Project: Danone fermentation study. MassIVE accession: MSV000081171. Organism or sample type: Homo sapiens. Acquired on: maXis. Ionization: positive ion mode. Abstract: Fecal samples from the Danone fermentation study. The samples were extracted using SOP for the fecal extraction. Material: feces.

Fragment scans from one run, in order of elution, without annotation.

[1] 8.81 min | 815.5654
VERY STRONG, >60%:
815.5620
MEDIUM, 5-25%:
813.5847, 813.0853
WEAK, <5%:
505.3332, 117.0912, 175.1324, 812.0676, 812.5783, 447.2912, 337.1032, 679.4619, 563.3743, 621.4193, 215.1438, 737.5103, 652.5921, 273.1911, 804.5701, 795.5421, 302.2064, 81.0305, 389.2556, 331.2140, 186.1232, 99.0798, 365.1385, 244.1689, 564.3785, 677.4412, 157.1232, 503.3130, 805.0667, 445.2724, 157.1031, 680.4517, 101.0958

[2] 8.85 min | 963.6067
VERY STRONG, >60%:
963.6039
MEDIUM, 5-25%:
309.2822, 961.7026, 960.1404, 960.7704, 683.3569, 681.3353, 476.2811, 519.2870, 310.2811, 960.6844, 959.6453
WEAK, <5%:
523.3392, 803.5518, 101.0727, 682.3464, 308.2107, 177.1154, 801.4602, 337.1021, 405.1345, 799.5275, 962.0081, 188.1583, 645.4319, 449.2419, 961.5820, 359.2227, 641.4414, 645.3502, 961.1937, 143.0288, 384.7462, 520.3046, 797.5508, 960.6259

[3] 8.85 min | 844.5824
VERY STRONG, >60%:
844.5837
STRONG, 25-60%:
842.6009
MEDIUM, 5-25%:
842.1069, 841.5717, 365.1354, 117.0905
WEAK, <5%:
679.4536, 337.1087, 505.3446, 756.9810, 841.8978, 840.6248, 621.4269, 447.2993, 841.6853, 139.0713, 505.2845, 666.6360, 841.2520, 842.2449, 302.2096, 81.0306, 237.1515, 833.5740, 841.4839, 737.5092, 619.3975, 186.1215, 815.5645, 366.1365, 842.5114, 233.1719, 563.3724, 684.6458, 389.2757, 175.1337

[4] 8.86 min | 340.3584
VERY STRONG, >60%:
340.3579
STRONG, 25-60%:
338.1085
MEDIUM, 5-25%:
163.0763, 338.3437
WEAK, <5%:
130.1208, 105.0312, 123.1164, 88.0748, 189.8502, 286.8142, 95.0908, 303.3204, 262.0223, 238.0306, 297.1706, 85.0960, 337.2680, 157.1044, 184.8698, 284.1783, 316.1462, 337.1108, 83.0852, 86.0501, 215.1012, 338.2101, 157.0142, 177.1622, 301.0639, 269.1054, 321.0538, 124.1189, 153.1276, 83.0520, 172.1675, 337.9382

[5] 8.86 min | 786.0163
VERY STRONG, >60%:
786.0189
STRONG, 25-60%:
783.5403, 783.0376
MEDIUM, 5-25%:
87.0446, 784.0438, 762.5060, 229.1422, 258.1623
WEAK, <5%:
200.1245, 763.5107, 733.4939, 533.3363, 115.0768, 337.1124, 763.0165, 233.1770, 417.2485, 365.1302, 117.0901, 287.1814, 399.2346, 185.1128, 197.1106, 733.9883, 203.1245, 783.7220, 647.4109, 272.1830, 374.2340, 445.2452, 235.1573, 175.1301, 244.1662, 621.4186, 591.3696, 345.2246

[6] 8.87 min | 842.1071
VERY STRONG, >60%:
842.1110
STRONG, 25-60%:
563.3703, 839.6013, 365.1386
MEDIUM, 5-25%:
273.1890, 447.2909, 175.1347, 621.4201, 679.4559, 99.0781, 505.3328, 834.1077, 157.1210, 87.0450, 233.1746, 244.1667, 337.1088, 101.0939, 115.0742, 389.2482, 795.5190, 81.0338, 737.4983, 839.7606, 757.0154, 840.4456, 203.1285, 840.1100, 793.5248, 838.5596, 686.4998, 213.1168, 833.5842

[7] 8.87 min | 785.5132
VERY STRONG, >60%:
785.5139
STRONG, 25-60%:
783.5419, 783.0370, 87.0441
MEDIUM, 5-25%:
762.5143, 763.0116
WEAK, <5%:
203.1265, 783.4525, 157.1241, 287.1873, 417.2478, 99.0812, 200.1220, 399.2325, 475.2967, 763.5159, 264.1861, 359.2037, 698.5654, 145.0837, 229.1466, 445.2242, 781.5467, 145.0705, 733.9883, 719.5465, 203.0271, 783.2050, 783.8637, 258.1649, 337.1067, 117.0904

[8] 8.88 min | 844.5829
VERY STRONG, >60%:
844.5840
MEDIUM, 5-25%:
842.6064, 842.1069
WEAK, <5%:
841.5906, 505.3368, 117.0921, 621.4212, 215.1456, 833.5897, 679.4598, 302.2091, 737.4956, 447.2812, 841.6526, 360.2497, 233.1715, 796.5369, 389.2554, 622.4160, 115.0742, 563.3719, 840.6401, 186.1173, 840.9011, 331.2288, 365.1393, 175.1320, 841.1088, 795.5505, 81.0331, 840.5767, 244.1656, 757.0049, 680.4608, 273.1838

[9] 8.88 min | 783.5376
VERY STRONG, >60%:
783.5414, 87.0448
STRONG, 25-60%:
781.0540
MEDIUM, 5-25%:
762.5079, 780.5553, 780.4655, 781.5654, 781.5276, 779.5814, 341.1950, 117.0907, 733.9880, 175.1354, 762.4345, 200.1227, 763.0154, 719.5044, 203.1261, 781.4458, 233.1744, 763.5178, 81.0314, 287.1867, 284.7079, 533.3210, 359.2047, 399.2395, 779.5108, 184.0746, 733.5090
WEAK, <5%:
779.4625

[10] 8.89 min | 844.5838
VERY STRONG, >60%:
844.5839
MEDIUM, 5-25%:
842.1028, 842.6067
WEAK, <5%:
505.3326, 117.0924, 841.5750, 447.2919, 621.4215, 563.3760, 273.1885, 99.0787, 175.1302, 233.1743, 737.5016, 795.5285, 679.4684, 157.1002, 371.2436, 389.2529, 87.0433, 506.3345, 244.1685, 197.1180, 841.2210, 157.1245, 622.4183, 834.1243, 331.2125, 738.5032, 680.4653, 833.5851, 661.4576, 564.3819, 842.2330, 186.1236, 840.9218

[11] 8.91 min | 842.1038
VERY STRONG, >60%:
842.1079
MEDIUM, 5-25%:
447.2928, 117.0902, 621.4111, 175.1322, 505.3325, 563.3809, 737.5019, 389.2508, 679.4543, 680.4637, 839.6188, 795.5414, 233.1713, 157.1045, 506.3377, 622.4194, 81.0315, 619.4016, 215.1445, 561.3674, 735.4839, 833.5924, 331.2112, 503.3294, 796.5493, 302.2110, 360.7618, 99.0809, 677.4533
WEAK, <5%:
840.5673, 87.0459, 186.1299, 564.3906

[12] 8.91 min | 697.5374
VERY STRONG, >60%:
697.5385
STRONG, 25-60%:
414.2994
MEDIUM, 5-25%:
695.5221, 415.3071
WEAK, <5%:
101.0717, 321.2469, 339.2702, 99.0812, 416.3134, 117.0935, 157.1216, 215.1743, 147.1185, 694.5239, 201.1624, 323.2534, 359.2760, 359.2398, 360.2279, 688.0466, 293.2006, 357.2904, 87.0436, 695.9626, 145.1106, 185.1364, 414.2375, 252.1654, 397.2755, 115.0721, 230.1712, 293.7060, 427.2986, 233.1693, 398.4608, 145.0941

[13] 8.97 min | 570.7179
VERY STRONG, >60%:
570.7199
MEDIUM, 5-25%:
567.5776, 447.2933, 282.2829, 311.3172, 312.3190, 283.2803, 175.1339
WEAK, <5%:
115.0748, 389.2547, 563.3769, 329.3438, 505.3380, 81.0327, 467.8137, 284.2879, 568.5750, 117.0930, 467.3031, 351.2249, 285.2915, 310.3192, 313.2003, 186.1234, 448.2992, 215.1438, 247.8324, 561.3558, 101.0617, 525.3502, 157.1195

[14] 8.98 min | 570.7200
VERY STRONG, >60%:
570.7180
MEDIUM, 5-25%:
567.5758, 311.3146, 283.2837, 186.1241, 312.3155, 117.0919, 175.1320, 284.2802
WEAK, <5%:
563.3799, 310.3129, 389.2536, 282.2820, 215.1454, 247.8295, 568.5742, 267.1773, 567.5218, 81.0314, 244.1664, 328.3485, 273.1886, 286.8580, 429.2855, 108.0868, 563.3080, 447.2916, 371.2482, 409.2776

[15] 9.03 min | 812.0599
VERY STRONG, >60%:
812.0565, 87.0447
STRONG, 25-60%:
791.5322, 810.0932
MEDIUM, 5-25%:
809.5945, 203.1272, 175.1357, 792.0324, 117.0900, 200.1252, 337.1064, 233.1763, 763.0125, 792.5364, 810.0382, 417.2474, 81.0317, 769.0373, 447.2886, 287.1852, 808.5199, 258.1623, 99.0794, 763.5334, 321.2346, 769.5473, 261.1605, 151.0735, 204.1327, 475.2885, 115.0743, 157.1235, 284.7042, 319.2321, 809.4579

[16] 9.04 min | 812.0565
VERY STRONG, >60%:
812.0571, 87.0445
STRONG, 25-60%:
791.5302
MEDIUM, 5-25%:
809.5841, 792.0328, 203.1290, 117.0918, 145.0847, 792.5317, 115.0761, 810.0841, 337.1082, 809.5264, 261.1661, 808.5161, 417.2366, 255.1596, 249.1465, 763.5152, 808.5720
WEAK, <5%:
473.2704, 515.3140, 739.5074, 809.6624, 89.0481, 302.2145, 262.2495, 341.1880, 204.1545, 475.2832, 707.4642, 467.3023, 649.5519, 81.0297, 299.1439, 458.2791

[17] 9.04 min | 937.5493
VERY STRONG, >60%:
937.5510
STRONG, 25-60%:
935.5334
MEDIUM, 5-25%:
881.4879, 751.3419
WEAK, <5%:
808.4175, 807.4026, 251.1264, 825.4186, 752.3716, 934.7562, 779.4244, 677.2742, 882.4616, 175.1347, 835.4843, 705.3422, 749.3397, 87.0449, 326.2094, 880.4716, 934.2581, 765.5723, 933.7388, 695.2932, 152.0783, 391.2074, 673.4833, 851.5740, 935.4135, 463.2017, 390.3924, 661.3387, 675.2672, 767.4160, 935.6362, 275.0213

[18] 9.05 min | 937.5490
VERY STRONG, >60%:
937.5514
MEDIUM, 5-25%:
935.5334
WEAK, <5%:
881.4756, 807.4111, 842.4941, 395.0305, 751.3563, 779.4250, 808.4069, 882.4963, 935.4397, 265.1317, 935.7069, 649.2823, 695.2820, 337.1085, 880.9540, 933.6785, 705.3480, 880.2784, 752.3563, 678.2952, 825.4261, 836.4904, 87.0441, 251.1234, 712.3674, 933.6541, 677.2859, 749.3326, 99.0785, 593.2166, 935.2681, 619.4022, 777.5724, 880.6119

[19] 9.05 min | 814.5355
VERY STRONG, >60%:
814.5361
STRONG, 25-60%:
812.0632, 812.5636
MEDIUM, 5-25%:
87.0440, 791.5356, 792.5397, 792.0369, 811.6201
WEAK, <5%:
200.1219, 99.0789, 337.1046, 81.0297, 229.1462, 258.1664, 533.3289, 203.1234, 475.2883, 810.5862, 765.4995, 345.2236, 764.5171, 793.0474, 175.1330, 739.5063, 204.1564, 255.1568, 539.3557, 145.0857, 763.0089, 778.5303, 812.8037, 812.4581

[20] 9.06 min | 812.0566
VERY STRONG, >60%:
812.0554, 87.0445
STRONG, 25-60%:
792.0325
MEDIUM, 5-25%:
809.5845, 810.0754, 791.5256, 762.5132, 337.1037, 769.5392, 792.5310, 229.1426, 88.0483, 101.0990, 808.5285, 233.1750, 359.2014, 705.4412, 203.1268, 139.0737, 810.0383, 108.0874, 195.1019, 417.2413, 291.2152, 196.1521, 338.0952, 764.0193, 341.2013, 719.4836, 809.6639, 739.9964, 583.3905, 794.6842
WEAK, <5%:
204.1303, 763.0034, 365.1382

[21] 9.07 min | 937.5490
VERY STRONG, >60%:
937.5518
MEDIUM, 5-25%:
935.5304, 807.4131, 751.3473, 881.4949
WEAK, <5%:
705.3464, 808.4200, 695.2869, 117.0876, 882.4916, 251.1258, 779.4189, 678.2932, 337.0973, 752.3535, 935.4601, 825.4163, 677.2853, 879.4562, 935.7003, 365.1963, 842.4831, 880.6240, 935.6415, 277.0340, 371.2401, 934.6915, 445.2300, 934.7297, 805.3931, 883.4928, 765.5743, 933.7192, 261.2271, 768.4692, 807.4885

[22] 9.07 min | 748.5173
VERY STRONG, >60%:
748.5159
MEDIUM, 5-25%:
746.5380, 117.0910, 745.5286, 157.1247, 745.1778, 746.0372, 206.1405, 175.1340, 233.1735, 745.5640, 487.3257, 447.2851, 87.0429, 137.1079, 99.0771, 744.8427, 745.4589, 81.0320, 166.1267, 253.8472, 291.2025, 115.0745, 263.2632, 108.0873, 264.2644, 445.2869, 186.1228, 195.1519, 264.1796, 195.8046, 505.3280, 745.8510, 258.1650, 679.4612, 563.3644

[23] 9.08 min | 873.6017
VERY STRONG, >60%:
873.6021
STRONG, 25-60%:
871.5757, 593.2757
MEDIUM, 5-25%:
533.2554, 594.2786, 871.1246, 592.2687, 534.2590
WEAK, <5%:
117.0916, 459.2210, 505.2245, 460.2242, 870.5603, 389.2501, 461.2319, 595.2836, 563.3794, 505.3340, 447.2940, 795.5438, 679.4629, 853.5831, 535.2626, 175.1335, 870.1207, 233.1766, 737.5019, 519.2385, 854.5954, 99.0794, 520.2523, 621.4136, 445.2036, 115.0748, 863.0969, 433.2404

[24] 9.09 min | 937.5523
VERY STRONG, >60%:
937.5511
MEDIUM, 5-25%:
807.4108, 881.4904, 751.3505, 935.5421
WEAK, <5%:
808.4138, 117.0884, 880.6118, 880.2728, 307.2687, 677.2755, 337.1067, 251.1208, 842.5010, 825.4304, 765.5583, 882.4955, 621.2150, 933.6800, 305.0422, 267.1557, 605.2967, 696.3134, 852.0934, 175.1381, 505.0228, 640.2373, 752.3459, 779.4114, 880.9662, 935.6533, 177.1081, 413.0371, 453.3283, 799.8228, 249.0417

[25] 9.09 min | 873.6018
VERY STRONG, >60%:
873.6030
STRONG, 25-60%:
871.5754
MEDIUM, 5-25%:
593.2756, 533.2545, 871.1260, 594.2778, 592.2650, 534.2567
WEAK, <5%:
117.0900, 870.5681, 459.2155, 621.4216, 679.4614, 460.2243, 737.5026, 461.2396, 447.2888, 563.3784, 505.3375, 505.2282, 233.1756, 795.5421, 595.2819, 186.1253, 99.0792, 854.5923, 389.2581, 870.1194, 175.1363, 535.2621, 313.1955, 564.3821, 462.2392, 447.2168, 331.2242, 862.6112

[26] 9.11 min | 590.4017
VERY STRONG, >60%:
590.4008
STRONG, 25-60%:
587.5494
MEDIUM, 5-25%:
588.5502, 247.8293, 117.0894, 389.2502, 563.3720
WEAK, <5%:
186.1248, 267.1798, 310.3116, 447.2878, 215.1435, 175.1315, 554.3732, 81.0335, 409.2705, 505.3315, 177.1266, 390.2585, 588.4587, 380.2529, 588.3871, 302.7087, 351.2306, 468.3123, 327.3384, 244.1598

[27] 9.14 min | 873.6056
VERY STRONG, >60%:
873.6044
MEDIUM, 5-25%:
871.5770, 871.1285, 593.2761, 533.2559
WEAK, <5%:
594.2816, 592.2694, 534.2589, 679.4586, 870.6224, 563.3745, 737.5015, 621.4207, 505.3348, 795.5457, 870.5707, 853.5869, 117.0904, 447.2961, 175.1321, 389.2523, 460.2238, 863.1147, 459.2192, 870.1217, 273.1854, 738.5111, 461.2329, 157.1219, 215.1433, 505.2270, 506.3403, 302.2077, 862.6145, 331.2249, 99.0798

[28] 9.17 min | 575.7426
VERY STRONG, >60%:
108.0864, 117.0902, 175.1322
STRONG, 25-60%:
137.1066, 233.1752, 215.1542, 389.2542, 505.3330, 87.0454, 101.0974, 337.1069, 115.0761, 157.1225, 447.2913
MEDIUM, 5-25%:
206.1414, 195.8052, 157.1021, 166.1313, 195.1514, 99.0797, 186.1194, 331.2082, 573.3577, 573.4210, 506.3406, 563.3692, 255.1549, 81.0316, 273.1833, 291.2148, 429.2819, 118.0933, 234.8305, 196.1367, 204.1561, 564.3793

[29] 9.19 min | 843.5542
VERY STRONG, >60%:
843.5583
STRONG, 25-60%:
841.0815, 841.5821
MEDIUM, 5-25%:
87.0448, 820.5555
WEAK, <5%:
839.6074, 840.9065, 316.2053, 200.1250, 821.0521, 841.6703, 821.5598, 203.1245, 99.0814, 287.1870, 840.6379, 157.1198, 841.9066, 175.1320, 101.0963, 841.2352, 840.2554, 117.0918, 822.0612, 591.3640, 81.0310, 791.5353, 258.1606, 229.1457, 797.5538, 337.1029, 273.1859, 527.4052, 660.6166, 341.1917, 349.2624

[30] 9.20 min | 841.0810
VERY STRONG, >60%:
841.0782, 87.0442
STRONG, 25-60%:
820.5538, 821.0575
MEDIUM, 5-25%:
117.0917, 838.5876, 821.5526, 839.1060, 229.1397, 838.2622, 233.1704, 337.1015, 258.1642, 837.6298, 175.1290, 649.4139, 145.0894, 792.0280, 399.2484, 791.5432, 822.0779, 203.1229, 349.2626, 839.2703, 758.5168, 88.0473, 737.5161, 587.3400, 837.5412, 822.5609, 259.1647
